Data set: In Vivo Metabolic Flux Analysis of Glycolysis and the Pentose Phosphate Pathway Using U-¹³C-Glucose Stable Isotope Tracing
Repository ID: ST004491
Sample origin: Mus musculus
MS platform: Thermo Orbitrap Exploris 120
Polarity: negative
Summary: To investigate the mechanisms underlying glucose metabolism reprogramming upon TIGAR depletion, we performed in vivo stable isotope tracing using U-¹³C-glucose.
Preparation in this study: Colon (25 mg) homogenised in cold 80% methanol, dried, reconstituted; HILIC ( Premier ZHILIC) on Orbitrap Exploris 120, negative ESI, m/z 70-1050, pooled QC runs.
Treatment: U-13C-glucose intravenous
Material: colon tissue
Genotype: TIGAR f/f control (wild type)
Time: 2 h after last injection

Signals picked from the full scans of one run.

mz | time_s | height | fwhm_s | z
89.0244 | 296 | 1.2e6 | 1 | -
134.0472 | 296 | 3.5e5 | 2 | -
131.0826 | 296 | 6.5e5 | 2 | 1
89.0244 | 297 | 1.2e6 | 1 | -
174.0884 | 297 | 3.4e5 | 2 | -
147.0299 | 297 | 7.6e5 | 3 | -
131.0826 | 297 | 6.1e5 | 1 | 1
228.9446 | 297 | 4.9e5 | 3 | 1
100.9336 | 297 | 2.4e5 | 3 | -
217.8539 | 297 | 9.2e5 | 7 | 1
628.9976 | 297 | 7.8e5 | 3 | 1
298.0238 | 297 | 7.2e5 | 4 | 1
577.0969 | 297 | 6.1e5 | 2 | 1
576.0935 | 297 | 4.7e5 | 3 | -
627.9996 | 297 | 4.5e5 | 3 | -
610.0358 | 297 | 4.0e5 | 3 | 1
88.0404 | 297 | 2.9e5 | 7 | -
594.0620 | 297 | 1.1e6 | 2 | 1
246.9918 | 297 | 9.0e5 | 2 | 1
131.0826 | 297 | 5.6e5 | 2 | -
191.0197 | 297 | 3.1e5 | 5 | -
99.0088 | 297 | 2.3e5 | 6 | -
134.0472 | 298 | 3.9e5 | 3 | -
218.8519 | 298 | 2.4e5 | 7 | 1
214.8593 | 298 | 4.5e5 | 7 | -
378.0976 | 298 | 2.8e5 | 2 | 1
92.0345 | 298 | 2.6e5 | 4 | -
176.8953 | 298 | 3.6e5 | 6 | -
159.9392 | 298 | 3.0e5 | 5 | -
168.9894 | 299 | 4.3e5 | 3 | -
211.9292 | 300 | 2.5e5 | 4 | -
141.0169 | 300 | 1.7e6 | 2 | -
112.0517 | 300 | 1.1e6 | 4 | -
236.9769 | 300 | 5.7e5 | 47 | -
134.0472 | 300 | 3.7e5 | 3 | -
370.9227 | 300 | 2.5e5 | 9 | -
117.9287 | 301 | 1.4e6 | 5 | -
114.9341 | 301 | 5.9e5 | 10 | -
192.9114 | 301 | 5.4e5 | 2 | -
176.8953 | 301 | 4.8e5 | 4 | -
272.8832 | 301 | 4.3e5 | 8 | -
410.5634 | 301 | 4.2e5 | 4 | 2
236.9528 | 301 | 4.0e5 | 6 | -
99.9257 | 301 | 3.5e5 | 14 | -
242.8728 | 301 | 2.6e5 | 10 | -
162.8934 | 301 | 2.4e5 | 16 | -
195.9058 | 302 | 1.3e6 | 14 | 1
238.8701 | 302 | 5.0e5 | 10 | -
234.8722 | 302 | 3.9e5 | 9 | -
237.8712 | 302 | 3.9e5 | 11 | -
118.9269 | 302 | 3.5e5 | 3 | -
152.9958 | 302 | 2.9e5 | 1 | -
298.0238 | 302 | 8.1e5 | 4 | 1
140.0118 | 302 | 7.4e5 | 1 | -
129.0193 | 302 | 6.4e5 | 2 | 1
608.1503 | 302 | 4.5e5 | 2 | 1
342.9194 | 302 | 2.4e5 | 3 | -
89.0244 | 303 | 1.4e6 | 7 | -
296.0517 | 303 | 4.3e5 | 4 | -
508.0035 | 303 | 3.0e5 | 3 | -
77.8979 | 303 | 3.0e5 | 1 | -
330.9873 | 303 | 1.4e6 | 4 | -
195.0510 | 303 | 1.3e6 | 4 | 1
147.0299 | 303 | 9.8e5 | 3 | -
243.0275 | 303 | 4.5e5 | 3 | -
191.0197 | 303 | 3.6e5 | 4 | 1
111.0088 | 303 | 2.9e5 | 4 | 1
134.8949 | 303 | 2.1e6 | 2 | -
277.9527 | 303 | 1.0e6 | 3 | -
556.1648 | 303 | 5.4e5 | 3 | 1
171.0064 | 303 | 5.3e5 | 3 | -
487.0187 | 303 | 2.6e5 | 2 | 1
295.9633 | 303 | 2.6e5 | 2 | -
140.0118 | 303 | 2.1e6 | 2 | -
451.0864 | 303 | 1.9e6 | 3 | 1
700.0799 | 303 | 1.7e6 | 2 | -
486.0218 | 303 | 1.6e6 | 3 | 1
152.9958 | 303 | 1.6e6 | 3 | 1
311.9794 | 303 | 1.2e6 | 3 | 1
202.0788 | 303 | 1.0e6 | 4 | 1
429.1044 | 303 | 9.1e5 | 2 | 1
78.9590 | 303 | 8.8e5 | 3 | -
467.0603 | 303 | 6.1e5 | 3 | 1
203.0866 | 303 | 5.7e5 | 3 | -
77.8980 | 303 | 4.8e5 | 2 | -
938.1160 | 303 | 4.2e5 | 2 | 1
859.2161 | 303 | 3.6e5 | 2 | 1
666.1435 | 303 | 2.6e5 | 2 | -
485.0241 | 304 | 6.3e5 | 3 | -
131.0350 | 304 | 4.6e5 | 2 | 1
269.9683 | 304 | 2.9e5 | 3 | -
175.0248 | 304 | 2.5e5 | 4 | -
89.0244 | 304 | 1.5e6 | 8 | -
112.0517 | 304 | 1.3e6 | 6 | -
168.9893 | 304 | 4.5e5 | 4 | -
201.0710 | 304 | 3.2e5 | 4 | 1
133.0143 | 304 | 2.9e5 | 4 | -
329.9895 | 304 | 7.9e5 | 4 | 1
87.0087 | 304 | 5.0e5 | 1 | 1
306.9428 | 304 | 3.8e5 | 4 | -
289.1235 | 304 | 2.7e5 | 3 | -
446.9280 | 304 | 2.5e5 | 4 | -
99.0088 | 304 | 2.5e5 | 4 | -
179.0561 | 304 | 1.1e6 | 12 | -
288.1201 | 304 | 7.9e5 | 3 | -
101.0244 | 304 | 4.5e5 | 2 | -
135.8948 | 304 | 3.7e5 | 5 | -
145.0143 | 304 | 2.6e5 | 2 | -
134.8947 | 305 | 2.2e6 | 8 | -
324.0937 | 305 | 1.8e6 | 2 | 1
159.9392 | 305 | 3.1e5 | 9 | -
136.8917 | 305 | 7.3e5 | 5 | -
114.9341 | 305 | 6.8e5 | 8 | -
201.0255 | 305 | 5.3e5 | 4 | -
192.9114 | 305 | 4.4e5 | 2 | -
236.0776 | 305 | 2.6e5 | 2 | -
195.9058 | 305 | 1.3e6 | 7 | 1
240.8707 | 305 | 6.4e5 | 7 | -
272.8832 | 305 | 4.1e5 | 7 | -
242.8728 | 305 | 2.5e5 | 7 | -
236.8704 | 305 | 2.5e5 | 7 | -
239.8714 | 306 | 2.4e5 | 6 | -
118.9269 | 306 | 3.6e5 | 4 | -
88.0404 | 306 | 2.7e5 | 8 | -
304.9791 | 307 | 2.8e5 | 7 | -
176.8953 | 307 | 3.7e5 | 3 | -
201.0255 | 307 | 5.9e5 | 7 | -
411.9355 | 307 | 3.0e5 | 6 | -
168.9893 | 308 | 4.3e5 | 3 | -
141.0169 | 308 | 1.5e6 | 7 | -
191.9838 | 308 | 9.6e5 | 24 | -
271.9404 | 308 | 2.5e5 | 6 | -
236.9712 | 308 | 2.2e6 | 14 | -
370.9227 | 308 | 2.8e5 | 6 | -
211.9292 | 309 | 2.8e5 | 5 | -
190.9860 | 309 | 3.7e5 | 11 | -
118.9269 | 310 | 3.3e5 | 3 | -
192.9114 | 310 | 4.1e5 | 3 | -
294.8311 | 310 | 2.6e5 | 6 | -
99.9257 | 310 | 2.7e5 | 3 | -
159.9392 | 311 | 2.9e5 | 4 | -
383.9781 | 311 | 2.7e5 | 2 | -
191.0197 | 311 | 1.9e6 | 1 | -
111.0087 | 311 | 7.5e5 | 1 | -
363.9976 | 311 | 4.3e5 | 3 | -
334.0715 | 311 | 4.2e5 | 3 | -
726.9957 | 311 | 2.8e5 | 2 | 1
328.0585 | 311 | 1.2e6 | 5 | -
87.0087 | 311 | 1.2e6 | 2 | -
129.0193 | 311 | 7.3e5 | 2 | -
344.0322 | 311 | 4.7e5 | 4 | -
692.0604 | 311 | 3.3e5 | 3 | 1
691.0617 | 311 | 2.6e5 | 2 | -
307.9802 | 312 | 1.4e6 | 4 | 1
326.9943 | 312 | 1.3e6 | 4 | -
327.9979 | 312 | 6.5e5 | 4 | 1
134.0472 | 312 | 4.3e5 | 6 | -
88.0404 | 312 | 3.3e5 | 7 | -
668.1305 | 312 | 2.3e5 | 2 | -
232.9536 | 312 | 6.3e5 | 4 | -
651.1163 | 312 | 3.9e5 | 2 | 1
234.9491 | 312 | 2.9e5 | 4 | -
725.9976 | 312 | 2.7e5 | 3 | -
307.0746 | 312 | 2.1e6 | 2 | -
669.0801 | 312 | 1.9e6 | 3 | -
87.0087 | 312 | 1.6e6 | 2 | -
111.0088 | 312 | 1.3e6 | 3 | -
143.0462 | 312 | 1.3e6 | 3 | -
160.0074 | 312 | 1.1e6 | 3 | -
635.1424 | 312 | 9.7e5 | 3 | 1
409.0118 | 312 | 6.0e5 | 4 | 1
290.0341 | 312 | 4.4e5 | 3 | -
275.0990 | 312 | 2.5e5 | 4 | -
978.1625 | 312 | 2.5e5 | 2 | -
202.0788 | 313 | 2.2e6 | 4 | 1
112.0517 | 313 | 1.4e6 | 7 | -
203.0866 | 313 | 1.3e6 | 4 | -
128.0353 | 313 | 1.2e6 | 2 | 1
404.0074 | 313 | 1.1e6 | 3 | -
613.1603 | 313 | 8.3e5 | 2 | 1
323.9963 | 313 | 7.9e5 | 4 | 1
210.0884 | 313 | 6.4e5 | 3 | -
168.9894 | 313 | 5.5e5 | 22 | -
179.0462 | 313 | 4.6e5 | 3 | -
574.1559 | 313 | 4.3e5 | 3 | -
76.5195 | 313 | 4.0e5 | 3 | -
193.0263 | 313 | 3.3e5 | 2 | -
304.9970 | 313 | 2.4e5 | 4 | -
129.0193 | 313 | 1.0e6 | 3 | -
177.0339 | 313 | 9.6e5 | 3 | -
201.0710 | 313 | 8.3e5 | 3 | 1
366.9972 | 313 | 7.7e5 | 4 | 1
286.9865 | 313 | 5.4e5 | 4 | -
659.1594 | 313 | 3.1e5 | 2 | 1
365.9888 | 313 | 2.5e5 | 4 | -
1016.1428 | 313 | 2.5e5 | 2 | -
147.0299 | 313 | 9.2e5 | 4 | -
274.0958 | 313 | 5.9e5 | 3 | -
72.5715 | 313 | 5.8e5 | 2 | -
710.0574 | 313 | 5.1e5 | 3 | -
